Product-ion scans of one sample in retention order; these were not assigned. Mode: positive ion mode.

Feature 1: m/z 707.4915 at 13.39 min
# m/z  Rel. Int.
174.8120  10
323.3460  13
401.2080  20
434.7240  11
495.2220  20
495.5920  33
496.1480  12
503.8871  13
551.4140  16
571.9420  15
607.2701  35
608.1470  9
628.8030  15
663.3911  100
664.5820  13

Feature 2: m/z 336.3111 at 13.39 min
# m/z  Rel. Int.
62.0030  5
89.0290  23
133.1370  13
151.0141  100
158.7991  11
168.0911  6
171.1180  13
201.1870  5
212.9360  4
214.9520  7
230.1210  6
234.9350  8
251.9290  4
292.2610  8
300.8730  8
304.1470  5
336.3140  5

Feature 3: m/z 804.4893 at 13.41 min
# m/z  Rel. Int.
105.0551  80
133.0160  22
147.1130  13
147.9721  12
158.9230  12
177.0301  13
221.1371  23
223.0431  24
225.1280  56
260.8420  22
311.8010  12
327.3350  14
328.8730  21
358.2261  14
373.1311  100
396.8480  18
428.9640  11
445.3380  14
486.4861  13
489.1591  14
493.5081  13
549.5130  14
579.3710  23
621.4440  14
683.5840  19
745.8820  14
787.4930  29
788.3660  19

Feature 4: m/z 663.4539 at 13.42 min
# m/z  Rel. Int.
227.0840  2
254.7900  2
270.3120  1
306.8941  1
383.0100  1
383.3621  2
390.7040  1
439.2440  29
439.9650  3
494.5390  2
495.2980  100
496.1871  5
550.9711  3
551.3151  89
551.7940  2
552.2950  4
553.2921  1
559.3190  2
596.3900  1
607.4250  90
607.9410  3
609.1061  2
661.7360  2
663.4481  57

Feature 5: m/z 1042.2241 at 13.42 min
# m/z  Rel. Int.
148.9450  49
158.8380  10
220.9991  33
224.9850  22
226.9870  12
239.0251  23
243.0370  9
299.2250  11
341.1820  11
534.8860  57
535.1931  26
548.6930  16
608.9650  85
609.2850  10
634.8270  11
655.8280  12
668.8870  73
672.5160  10
683.0490  20
742.9810  100
757.1990  24
757.6210  14
770.7150  15
789.4190  14
831.0591  86
845.2181  17
862.8840  11
919.2090  35

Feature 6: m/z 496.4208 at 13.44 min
# m/z  Rel. Int.
85.0560  2
89.0761  34
110.9970  3
131.1700  5
132.9941  14
183.0371  3
197.0620  3
205.0630  9
216.9001  3
270.9630  6
282.7540  7
283.1500  100
292.0760  5
375.2450  6
394.2700  4
428.1270  3
478.9530  5
479.3400  9
479.7350  4

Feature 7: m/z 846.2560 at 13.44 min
# m/z  Rel. Int.
266.8510  10
293.0460  36
324.9020  16
327.2090  12
341.0551  41
355.0780  79
371.1210  100
429.0310  59
441.1490  8
445.0800  34
515.0071  21
518.9900  16
535.2660  9
573.6290  20
641.7640  33
642.0770  11
669.9270  9
709.8801  63
722.5180  10
758.1470  76
776.8520  10
777.8160  34
799.7280  12
800.0460  27
811.2530  72
812.7110  10
813.4290  9
837.5320  16

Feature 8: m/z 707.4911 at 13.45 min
# m/z  Rel. Int.
198.0480  7
216.8660  10
227.0230  10
299.0201  14
329.0540  10
401.4000  15
440.7850  10
495.3801  39
496.2850  9
497.0200  14
551.3140  49
551.7581  13
607.4090  15
608.3651  11
663.4330  100
664.6200  8

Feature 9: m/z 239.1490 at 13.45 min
# m/z  Rel. Int.
89.0670  100
112.8470  3
118.9990  4
121.1540  4
123.0291  5
133.1270  36
141.0990  3
177.0780  14
178.9730  14
193.9460  5
221.2281  17

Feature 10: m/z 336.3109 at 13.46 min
# m/z  Rel. Int.
71.0120  4
89.0720  25
117.0250  3
133.0590  6
151.0370  100
201.0470  8
308.2730  4
319.2800  4

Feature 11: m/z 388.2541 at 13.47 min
# m/z  Rel. Int.
71.0121  22
89.0471  54
100.9290  19
104.9560  6
111.0621  100
113.0650  8
123.0660  9
129.0051  96
133.0920  50
147.0171  44
192.1601  9
227.1650  11
236.1340  8
257.1300  6
259.1641  35
297.9611  17
301.2260  7
327.1760  11
335.2800  11
371.2030  47

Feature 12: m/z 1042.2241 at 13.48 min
# m/z  Rel. Int.
149.0220  33
221.0460  15
221.9431  12
227.0011  9
239.1510  8
285.0120  8
299.0460  26
340.9130  10
355.0290  14
359.0691  10
414.8200  10
430.8160  17
460.9250  19
488.9130  10
534.9300  46
565.7600  8
594.9191  23
609.1050  15
612.9460  10
654.9130  21
669.0360  86
727.1171  16
742.9900  100
757.0180  36
822.5510  8
831.0391  55
845.0970  26
919.1000  49

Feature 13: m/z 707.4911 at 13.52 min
# m/z  Rel. Int.
495.2331  25
552.2470  50
607.4271  100
608.0070  26
608.4141  41
636.5840  29
663.7020  15
664.4690  27

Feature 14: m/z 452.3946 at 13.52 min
# m/z  Rel. Int.
73.0640  3
85.1070  13
89.0441  22
107.0610  3
133.0480  31
150.9850  4
163.1080  7
185.9580  4
213.1421  8
217.2220  4
220.9910  3
227.0751  24
239.2170  100
240.1990  3
254.9690  3
270.7120  12
317.1591  14
363.4400  3
375.3310  3
407.3130  7
407.7920  7
434.7630  5
435.3400  28

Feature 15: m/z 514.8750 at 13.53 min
# m/z  Rel. Int.
89.0300  5
91.0371  5
105.9380  3
106.9160  30
124.9611  7
167.1590  4
174.9241  50
227.1740  5
242.9380  100
288.0650  6
311.0270  27
327.3310  4
329.2600  6
378.6990  5
379.0361  8
399.2620  3
455.1910  4
461.5630  7
497.5110  12
498.3380  4

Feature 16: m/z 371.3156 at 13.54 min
# m/z  Rel. Int.
71.0550  10
72.9340  2
89.0351  3
98.9280  1
101.0940  15
102.9250  1
111.0550  53
129.0980  100
147.0141  40
159.0050  2
164.9770  2
268.2300  2
269.2000  6
355.0890  9

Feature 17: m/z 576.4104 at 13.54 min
# m/z  Rel. Int.
89.0310  39
107.1260  12
133.1220  51
164.1810  10
165.1101  22
210.9970  13
218.9790  28
221.0850  10
233.1780  8
279.0850  18
288.8910  10
305.0621  25
321.3451  23
447.1710  27
559.3600  100
559.7770  21
560.4050  20

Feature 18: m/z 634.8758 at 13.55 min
# m/z  Rel. Int.
90.8960  9
133.0700  9
158.9170  15
189.1490  2
209.1420  3
226.8891  100
227.2870  7
232.9721  4
294.7440  5
295.0750  9
308.2020  4
308.9890  1
337.0040  3
362.6900  15
363.0050  26
371.2750  3
373.6670  3
428.7890  2
430.7340  11
431.1480  3
498.9240  6
522.2590  3
534.7501  3
591.1741  4
617.4080  2

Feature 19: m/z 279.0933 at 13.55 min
# m/z  Rel. Int.
80.8811  17
90.9950  11
95.0080  14
148.9120  81
164.8710  7
167.0401  8
177.2160  9
194.9700  40
201.0250  26
219.0300  100
223.0730  79
234.2160  14
236.1370  12
250.9840  79
251.2911  24

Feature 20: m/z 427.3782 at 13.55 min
# m/z  Rel. Int.
71.0561  18
82.9900  21
85.0040  45
108.1280  14
110.9341  64
129.0711  87
138.9840  21
164.8420  33
269.3331  100
283.1210  21
301.1000  24
305.9450  13
315.2950  25
382.2400  38

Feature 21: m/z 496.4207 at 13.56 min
# m/z  Rel. Int.
89.1131  30
95.0080  8
104.9001  5
132.9950  42
176.9380  3
195.1840  6
225.1970  4
271.0611  16
283.2680  100
283.9440  9
291.1530  4
291.8971  4
292.9680  12
336.9420  6
345.2410  7
360.0950  4
373.0961  8
375.2520  5
376.0380  4
393.4570  5
451.1790  6
479.2660  29

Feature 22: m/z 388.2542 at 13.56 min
# m/z  Rel. Int.
71.0000  8
89.0770  67
101.0510  11
111.0950  43
117.0800  3
129.0390  100
133.1050  21
146.9731  76
156.9480  3
170.8820  5
173.1160  2
177.0980  9
205.9540  3
207.7870  6
241.1861  20
259.1210  20
265.0580  10
283.1230  12
360.6820  4
371.3110  77

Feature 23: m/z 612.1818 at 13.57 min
# m/z  Rel. Int.
85.1190  4
89.1070  4
133.0790  5
148.9390  8
221.1030  18
222.9711  10
269.0031  6
280.8651  9
284.9830  7
286.0280  4
286.8811  14
299.1380  5
300.1130  5
312.2071  5
323.1651  5
339.0640  7
340.1210  6
354.9810  54
356.0790  41
357.0850  100
371.1291  7
372.8070  4
373.1711  4
416.9780  16
552.4760  4
577.4560  11
579.2480  14
595.5110  8

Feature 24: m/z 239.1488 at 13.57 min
# m/z  Rel. Int.
89.0140  100
90.9560  8
103.0680  9
107.0640  6
114.8730  5
125.1150  14
133.0620  25
147.1140  7
155.0440  9
161.1061  15
170.9080  12
177.1970  6
193.9860  16
221.1380  8

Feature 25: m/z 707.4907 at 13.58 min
# m/z  Rel. Int.
118.1360  15
221.0981  14
247.0720  13
355.2261  10
362.7280  34
365.7940  13
371.0660  26
486.9180  20
495.2180  100
495.5610  72
551.2890  69
579.3290  14
607.3961  40
607.9990  11
653.7260  24
663.5130  62
664.5651  11

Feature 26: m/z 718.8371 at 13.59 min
# m/z  Rel. Int.
226.1531  8
226.8800  6
242.8830  100
243.7700  6
310.9561  32
378.8470  48
430.8210  14
440.6650  10
446.7581  22
447.4011  29
572.4420  5
701.5350  6

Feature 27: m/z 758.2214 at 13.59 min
# m/z  Rel. Int.
264.9440  8
267.0380  5
281.0381  100
298.8780  5
299.1960  4
340.9460  51
354.9221  11
371.1750  5
391.3990  5
413.1040  5
415.0210  8
429.0201  46
429.4130  6
439.0850  5
503.1370  32
503.7821  5
505.0610  5
507.1180  6
599.2650  4
629.0840  5
637.4760  6
689.6021  8
722.4841  6
723.6550  7
739.7870  13
740.6790  6
741.3331  12
749.2810  9

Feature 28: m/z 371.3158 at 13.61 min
# m/z  Rel. Int.
70.9520  7
86.0920  3
100.9030  23
111.1220  56
129.0260  100
142.9980  3
146.9431  28
234.8660  3
243.0720  2
254.8450  2
268.1170  7
284.9540  5
285.3020  2
355.2470  3

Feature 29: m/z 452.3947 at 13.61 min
# m/z  Rel. Int.
71.0360  7
87.0670  7
89.0551  57
111.0360  6
133.0700  50
145.0120  6
162.9920  17
197.0901  16
225.8740  7
227.1161  36
232.8040  7
239.1481  100
248.7400  6
254.0940  14
291.1660  11
301.7590  9
317.2460  31
331.0060  6
375.4460  10
435.4160  19

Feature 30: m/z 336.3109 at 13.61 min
# m/z  Rel. Int.
90.9031  7
107.0271  7
132.9930  15
151.0450  100
170.8971  7
241.0620  8
301.0110  5
319.2291  14

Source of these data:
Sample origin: Komagataella phaffii
Acquired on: Orbitrap ID-X
Material: yeast cells
Method: reverse phase, positive mode, MSn (MS3) on Orbitrap ID-X
Title: Komagataella phaffii lipids RP IDX
